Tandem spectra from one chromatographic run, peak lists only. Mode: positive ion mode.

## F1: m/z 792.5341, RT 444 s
strong (>30%): 184.076
medium (5-30%): 125.001 651.535 185.079 652.538
weak (<5%): 341.305 653.542

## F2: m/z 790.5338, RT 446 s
strong (>30%): 184.075
medium (5-30%): 651.531 125.001 185.078
weak (<5%): 652.543 341.305 354.284 496.335 104.107

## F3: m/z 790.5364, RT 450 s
strong (>30%): 184.075
medium (5-30%): 651.533 125.001 185.078 652.540 341.306
weak (<5%): 496.333 787.532 788.531 131.088 91.055 354.283

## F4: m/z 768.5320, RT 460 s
strong (>30%): 627.537 341.306 184.075 628.536 342.312
medium (5-30%): 330.280 267.271 361.275 629.541 310.313 125.003 93.068 766.829 395.311

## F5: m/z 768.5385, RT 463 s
strong (>30%): 341.304 627.528 184.075 628.534
medium (5-30%): 330.276 342.311 395.320 629.531 625.520 131.086 310.303 125.000 311.312 119.086

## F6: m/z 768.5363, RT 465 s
strong (>30%): 627.538 341.305 184.074 628.536 342.305
medium (5-30%): 330.277 203.179 629.540 185.078 131.086 310.313 361.273 91.052 109.103

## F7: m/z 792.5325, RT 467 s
strong (>30%): 184.074 651.536
medium (5-30%): 652.535 653.543 310.310 125.001 354.284 185.080 109.103 341.306 186.079 654.552
weak (<5%): 117.074 355.282

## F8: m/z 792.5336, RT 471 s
strong (>30%): 184.076 651.534
medium (5-30%): 652.542 341.305 653.542 310.310 125.003 354.275 185.077
weak (<5%): 117.072 385.272 95.083 131.081 109.115

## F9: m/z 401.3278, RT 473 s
strong (>30%): 383.336 384.334 365.314 271.209 95.083 201.129
medium (5-30%): 247.257 253.192 283.231 399.301 93.069 109.102 270.193 281.224

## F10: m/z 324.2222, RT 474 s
strong (>30%): 268.171 256.174 309.208 269.177 120.084 267.162
medium (5-30%): 211.146 238.131 241.150 184.122 189.138 225.149 266.161 214.150

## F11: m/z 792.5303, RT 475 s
strong (>30%): 184.075 651.538
medium (5-30%): 652.540 125.001 653.543 341.308 385.273 310.307 107.084 611.477
weak (<5%): 185.081 267.263 654.541 131.086

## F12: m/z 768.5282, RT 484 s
strong (>30%): 627.531 341.306 184.075 628.535 342.309
medium (5-30%): 330.283 629.550 105.070 339.289 91.052 395.308 121.104 95.086 203.182

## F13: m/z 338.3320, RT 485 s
strong (>30%): 321.316 303.305 107.084 100.079 135.121 125.100 93.071 240.257 111.082 114.092 95.085 296.327
medium (5-30%): 91.055 109.099

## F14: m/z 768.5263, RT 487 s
strong (>30%): 341.308 627.533 184.077 628.540 342.312
medium (5-30%): 330.275 124.999 629.541 310.312 395.313 764.874 203.177 331.281 91.054

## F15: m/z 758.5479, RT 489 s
strong (>30%): 184.075
medium (5-30%): 125.002 185.077

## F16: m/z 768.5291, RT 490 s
strong (>30%): 627.532 341.304 184.076 628.534 330.280
medium (5-30%): 342.308 765.502 629.537 395.308 766.497 313.265 625.499 91.055 765.004

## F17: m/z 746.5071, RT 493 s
strong (>30%): 184.074 744.593
medium (5-30%): 603.532 185.073 604.538 175.133 743.009 505.330 743.511 389.257 602.507 447.296 621.417 503.330

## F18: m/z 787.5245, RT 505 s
strong (>30%): 184.075 124.089 495.265
medium (5-30%): 785.528 551.321 125.084 783.868 496.274 439.210 125.002 607.396 383.130 608.393 447.282

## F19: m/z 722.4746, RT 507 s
strong (>30%): 495.264 551.327 607.390 496.268 439.201
medium (5-30%): 552.328 608.392 440.201 383.141 685.437 327.078 497.268 609.401 384.143

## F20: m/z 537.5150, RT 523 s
strong (>30%): 282.282
medium (5-30%): 283.282 281.296 299.307 300.313
weak (<5%): 284.289 339.171 310.315 254.273 312.329

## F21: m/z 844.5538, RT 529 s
strong (>30%): 841.929 842.605 842.272 563.372 389.252 840.864 842.111 621.413 244.166 841.588 184.081 117.095 561.358 842.890

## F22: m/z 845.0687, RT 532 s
strong (>30%): 841.919 842.911 563.363 841.585 215.146 842.261 843.251 302.211 117.095
medium (5-30%): 843.094 622.416 621.411 682.455 184.075

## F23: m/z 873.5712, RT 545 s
strong (>30%): 389.252 871.622 115.075 621.404 679.462 244.161 871.130 360.261 617.504 563.385 447.284 577.510 157.106 737.505

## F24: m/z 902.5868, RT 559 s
strong (>30%): 505.336 900.927 273.184 215.143 899.624 900.278 575.492 621.417 447.289 853.566 900.134 331.219 389.247 186.126

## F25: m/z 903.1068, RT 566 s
strong (>30%): 903.118
weak (<5%): 900.608 900.279 901.275 680.463 795.530 900.925 801.991 223.174 844.550 601.499 841.626 679.452 899.594

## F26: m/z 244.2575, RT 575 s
strong (>30%): 124.088 148.086
medium (5-30%): 107.061 165.112 227.071
weak (<5%): 186.085

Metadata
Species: Mus musculus
Mass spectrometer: micrOTOF-Q II
Study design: Hearts of C3H/HeJ mice infected with Trypanosoma cruzi were extracted into aqueous and organic fractions and profiled by LC-MS to study determinants of Chagas disease progression. Samples cover different infection durations and extract types, plus QC, blanks and check mixes.
Preparation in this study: Heart tissue extracted into aqueous and organic phases; analysed by LC-MS on a micrOTOF-Q II.
Extract: aqueous
Strain: C3H/HeJ
Treatment: infected with Trypanosoma cruzi
Material: heart tissue
Project: Determinants of Chagas disease progression
Accession: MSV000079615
